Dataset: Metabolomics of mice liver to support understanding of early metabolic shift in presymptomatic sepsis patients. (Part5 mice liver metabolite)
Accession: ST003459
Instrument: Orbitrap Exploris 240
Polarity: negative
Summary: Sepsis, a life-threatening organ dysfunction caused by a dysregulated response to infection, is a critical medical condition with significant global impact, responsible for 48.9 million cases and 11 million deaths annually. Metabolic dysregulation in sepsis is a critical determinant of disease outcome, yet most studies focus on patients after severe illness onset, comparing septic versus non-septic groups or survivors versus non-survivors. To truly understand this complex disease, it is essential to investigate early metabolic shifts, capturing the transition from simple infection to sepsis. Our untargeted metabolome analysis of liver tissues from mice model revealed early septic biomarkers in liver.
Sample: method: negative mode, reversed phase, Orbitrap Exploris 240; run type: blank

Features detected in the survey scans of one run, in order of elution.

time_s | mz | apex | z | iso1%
822 | 161.884 | 2.7e4 | - | -
823 | 102.933 | 7.8e4 | - | -
823 | 231.871 | 4.3e4 | - | -
823 | 156.895 | 3.9e4 | - | -
823 | 483.792 | 3.0e4 | - | -
823 | 234.932 | 2.4e4 | - | -
823 | 790.697 | 3.8e4 | - | -
823 | 206.855 | 2.9e4 | - | -
824 | 309.857 | 5.0e4 | - | -
824 | 519.778 | 4.1e4 | - | -
824 | 128.871 | 3.6e4 | - | -
824 | 214.926 | 3.4e4 | - | -
824 | 507.876 | 3.2e4 | - | -
824 | 190.923 | 2.9e4 | - | -
824 | 544.818 | 2.8e4 | - | -
824 | 526.810 | 2.7e4 | - | -
824 | 339.858 | 2.5e4 | - | -
825 | 260.917 | 4.2e4 | - | -
825 | 266.896 | 4.1e4 | - | -
825 | 193.839 | 3.4e4 | - | -
825 | 404.954 | 3.3e4 | - | -
825 | 220.945 | 2.9e4 | - | -
825 | 657.717 | 4.0e4 | - | -
825 | 579.812 | 3.7e4 | - | -
825 | 488.778 | 2.8e4 | - | -
826 | 251.938 | 4.9e4 | - | -
826 | 246.908 | 4.3e4 | - | -
826 | 136.906 | 3.5e4 | - | -
826 | 327.906 | 3.5e4 | - | -
826 | 333.864 | 2.5e4 | - | -
827 | 212.921 | 6.2e4 | - | -
827 | 197.924 | 3.8e4 | - | -
827 | 525.772 | 3.1e4 | - | -
827 | 306.908 | 3.1e4 | - | -
827 | 260.902 | 2.9e4 | - | -
827 | 191.937 | 2.9e4 | - | -
827 | 292.883 | 2.8e4 | - | -
827 | 455.786 | 2.7e4 | - | -
827 | 602.765 | 2.5e4 | - | -
827 | 217.871 | 2.5e4 | - | -
